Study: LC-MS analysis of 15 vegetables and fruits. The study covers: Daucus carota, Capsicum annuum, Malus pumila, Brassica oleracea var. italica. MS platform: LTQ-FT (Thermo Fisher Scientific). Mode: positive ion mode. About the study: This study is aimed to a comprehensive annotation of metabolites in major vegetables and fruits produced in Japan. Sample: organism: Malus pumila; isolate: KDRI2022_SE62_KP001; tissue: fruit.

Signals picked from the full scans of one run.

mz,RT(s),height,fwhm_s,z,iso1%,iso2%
649.217,759,9.8e6,26,1,26,8
451.145,759,3.0e5,29,-,-,-
271.081,759,2.1e5,23,-,-,-
325.073,759,1.2e5,31,-,-,-
247.082,759,9.4e4,29,-,-,-
307.102,762,6.3e5,50,-,-,-
750.205,762,3.4e5,75,-,-,-
748.642,762,2.4e5,63,-,-,-
674.485,762,2.0e5,47,-,-,-
613.692,762,1.7e5,63,-,-,-
847.068,762,1.3e5,39,-,-,-
325.053,762,7.4e4,20,-,-,-
204.086,765,6.1e5,89,-,-,-
469.155,765,5.8e5,23,-,-,-
342.139,765,5.0e5,37,-,-,-
614.741,765,3.7e5,50,-,-,-
747.087,765,3.0e5,52,-,-,-
363.068,765,2.9e5,56,-,-,-
612.646,765,2.8e5,56,-,-,-
687.174,765,2.7e5,22,-,-,-
615.793,765,1.5e5,87,-,-,-
562.073,765,1.4e5,56,-,-,-
959.672,765,1.3e5,26,-,-,-
423.088,765,9.8e4,37,-,-,-
525.121,768,3.5e5,37,-,-,-
504.192,768,3.3e5,59,-,-,-
671.963,768,2.8e5,56,-,-,-
666.243,768,2.4e5,27,-,-,-
219.026,768,1.9e5,22,-,-,-
839.162,768,1.3e5,30,-,-,-
849.221,768,1.2e5,13,-,-,-
384.152,768,1.2e5,26,-,-,-
145.049,772,2.5e5,55,-,-,-
1124.099,772,1.5e5,27,-,-,-
562.952,772,1.4e5,59,-,-,-
705.181,775,2.4e5,18,-,-,-
295.102,775,1.9e5,46,-,-,-
544.137,775,1.1e5,45,-,-,-
670.707,775,1.1e5,69,-,-,-
205.089,778,5.0e4,64,-,-,-
